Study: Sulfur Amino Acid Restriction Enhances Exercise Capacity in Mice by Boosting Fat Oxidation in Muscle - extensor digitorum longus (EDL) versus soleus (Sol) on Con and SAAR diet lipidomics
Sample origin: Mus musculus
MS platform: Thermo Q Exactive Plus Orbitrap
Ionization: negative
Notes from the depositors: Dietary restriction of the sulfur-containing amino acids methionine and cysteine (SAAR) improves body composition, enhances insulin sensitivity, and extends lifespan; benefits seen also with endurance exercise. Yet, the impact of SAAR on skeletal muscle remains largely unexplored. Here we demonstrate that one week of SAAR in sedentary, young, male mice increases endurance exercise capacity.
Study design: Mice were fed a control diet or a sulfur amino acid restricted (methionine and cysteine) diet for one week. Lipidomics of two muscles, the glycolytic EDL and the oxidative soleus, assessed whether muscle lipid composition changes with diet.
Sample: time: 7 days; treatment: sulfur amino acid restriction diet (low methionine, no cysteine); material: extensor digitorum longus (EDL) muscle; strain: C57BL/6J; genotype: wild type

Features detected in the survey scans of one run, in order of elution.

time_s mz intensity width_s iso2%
397 825.412 3.4e5 35 -
397 501.308 3.4e5 50 -
397 401.255 3.4e5 52 -
397 529.302 3.3e5 43 -
397 483.260 3.2e5 19 -
397 455.229 3.2e5 38 -
397 573.328 3.1e5 49 -
397 293.140 3.1e5 21 -
397 465.190 3.0e5 7 -
397 387.239 2.8e5 40 -
397 511.254 2.6e5 8 -
397 669.291 2.6e5 32 -
397 527.286 2.4e5 39 -
399 295.192 7.3e5 24 -
399 697.327 7.0e5 14 -
399 589.286 6.8e5 17 -
399 663.323 6.5e5 26 -
399 747.320 6.3e5 12 -
399 597.270 6.1e5 35 -
399 603.301 5.8e5 28 -
399 501.271 5.6e5 38 -
399 529.265 5.6e5 25 -
399 545.259 5.5e5 29 -
399 735.342 5.2e5 19 -
399 879.398 5.2e5 11 -
399 686.325 5.0e5 15 -
399 605.281 4.5e5 36 -
399 543.280 4.3e5 31 -
399 691.356 4.2e5 25 -
399 975.502 4.1e5 10 -
399 603.338 4.1e5 26 -
399 617.317 4.0e5 31 -
399 523.232 4.0e5 15 -
399 499.292 3.8e5 42 -
399 771.360 3.8e5 24 -
399 485.276 3.7e5 38 -
399 717.347 3.3e5 7 -
399 499.255 3.3e5 39 -
399 665.375 3.3e5 29 -
399 395.208 3.3e5 32 -
399 653.299 3.2e5 38 -
399 425.255 3.2e5 29 -
399 765.392 3.1e5 32 -
399 705.370 3.1e5 38 -
399 781.387 3.0e5 35 -
399 675.361 3.0e5 26 -
399 243.124 2.8e5 11 -
399 719.386 2.8e5 25 -
399 749.397 2.5e5 18 -
399 487.292 2.3e5 31 -
400 641.297 8.3e5 24 -
400 901.465 7.1e5 14 -
400 649.344 6.5e5 33 -
400 445.245 6.5e5 33 -
400 301.166 6.0e5 14 -
400 315.182 5.4e5 32 -
400 647.329 5.2e5 25 -
400 610.272 5.0e5 18 -
400 739.375 5.0e5 32 -
400 397.223 5.0e5 38 -
400 503.287 5.0e5 39 -
400 612.289 4.8e5 31 -
400 455.265 4.7e5 38 -
400 513.269 4.6e5 31 -
400 587.306 4.5e5 25 -
400 573.291 4.4e5 32 -
400 443.266 4.4e5 42 -
400 707.350 3.9e5 29 -
400 643.310 3.8e5 31 -
400 645.311 3.6e5 26 -
400 753.354 3.5e5 14 -
400 647.365 3.4e5 33 -
400 631.334 3.3e5 36 -
400 585.250 3.2e5 6 -
400 570.276 3.0e5 14 -
400 497.275 3.0e5 21 -
400 790.372 2.9e5 10 -
400 739.411 2.8e5 13 -
400 471.224 2.7e5 38 -
400 565.248 2.7e5 7 -
400 832.382 2.5e5 10 -
402 511.232 8.2e5 28 38
402 663.360 8.1e5 24 -
402 715.332 8.1e5 24 -
402 589.323 7.8e5 26 -
402 515.286 6.8e5 28 -
402 509.216 6.6e5 17 -
402 367.213 5.7e5 61 -
402 365.197 5.5e5 68 -
402 265.181 5.4e5 22 -
402 525.212 4.8e5 32 -
402 751.376 4.6e5 29 -
402 721.365 4.5e5 39 -
402 363.182 4.4e5 42 -
402 758.346 4.2e5 14 -
402 639.283 3.9e5 15 -
402 700.305 3.8e5 11 -
402 863.403 3.8e5 15 -
402 594.280 3.6e5 35 -
402 795.402 3.6e5 36 -
402 557.297 3.2e5 19 -
402 742.351 3.1e5 18 -
402 577.322 3.1e5 36 -
402 439.234 2.8e5 32 -
402 777.392 2.8e5 18 -
402 571.273 2.6e5 15 -
403 737.397 6.8e5 26 -
403 811.434 4.9e5 25 -
403 661.344 4.8e5 32 -
403 737.360 4.1e5 39 -
403 309.135 4.0e5 14 -
403 559.313 3.9e5 39 -
403 809.418 3.8e5 31 -
403 649.308 3.8e5 32 -
403 633.349 3.6e5 25 -
403 811.396 3.5e5 19 -
403 601.321 3.4e5 18 -
403 513.307 3.2e5 40 -
403 793.386 3.2e5 22 -
403 713.316 2.9e5 14 -
403 479.239 2.9e5 6 -
403 571.311 2.8e5 17 -
403 773.373 2.7e5 18 -
403 779.407 2.2e5 31 -
404 575.308 7.8e5 33 -
404 789.368 6.4e5 18 -
404 591.338 4.5e5 31 -
404 699.337 4.4e5 19 -
404 668.315 4.3e5 38 -
404 679.318 4.0e5 35 -
404 791.369 3.2e5 10 -
404 650.347 2.7e5 21 -
404 270.179 2.6e5 6 -
404 869.437 2.5e5 17 -
404 247.033 2.1e5 7 -
406 311.187 7.0e5 38 -
406 385.260 6.9e5 38 -
406 684.310 6.0e5 21 -
406 381.229 5.9e5 28 -
406 397.260 5.3e5 49 -
406 413.255 5.0e5 39 -
406 719.348 3.8e5 28 -
406 265.144 3.3e5 7 -
406 716.336 3.1e5 42 -
406 453.286 3.1e5 40 -
406 415.271 3.0e5 58 -
406 224.166 3.0e5 8 -
406 347.144 2.9e5 7 -
406 703.355 2.8e5 14 -
406 555.222 2.5e5 6 -
406 409.260 2.4e5 39 -
406 793.423 2.3e5 32 -
407 323.187 8.5e5 29 -
407 329.140 7.8e5 10 -
407 371.244 5.9e5 36 -
407 369.229 5.5e5 42 -
407 626.267 4.9e5 21 -
407 219.176 4.8e5 13 -
407 349.130 4.6e5 11 -
407 296.223 4.5e5 7 -
407 427.270 4.4e5 47 -
407 483.297 3.3e5 52 -
407 527.323 2.4e5 46 -
407 481.281 1.9e5 31 -
409 883.455 3.3e5 24 -
409 659.286 3.1e5 11 -
410 311.150 7.6e5 32 -
410 391.175 3.1e5 10 -
410 339.145 1.9e5 25 -
411 471.297 3.3e5 47 -
411 473.313 1.3e5 32 -
413 375.181 7.5e5 18 -
413 221.119 5.7e5 10 -
413 439.270 4.3e5 42 -
413 233.119 3.6e5 10 -
413 239.060 3.3e5 15 -
413 231.176 3.1e5 17 -
413 279.124 2.1e5 11 -
413 405.251 2.0e5 8 -
413 373.260 1.8e5 28 -
413 348.190 1.7e5 26 -
413 720.348 1.7e5 8 -
413 291.124 1.6e5 7 -
413 242.177 1.4e5 25 -
414 383.244 5.7e5 56 -
414 247.170 4.6e5 42 -
414 315.161 4.1e5 31 -
414 361.166 3.6e5 33 -
414 485.313 3.2e5 40 -
414 497.313 3.2e5 49 -
414 443.302 2.7e5 56 -
414 261.150 2.2e5 49 -
416 401.302 8.3e5 8 -
416 251.129 5.3e5 39 -
416 305.140 1.4e5 14 -
417 367.249 6.2e5 32 -
417 335.187 6.2e5 45 -
417 247.134 3.8e5 8 -
417 363.146 2.4e5 11 -
417 541.243 1.3e5 8 -
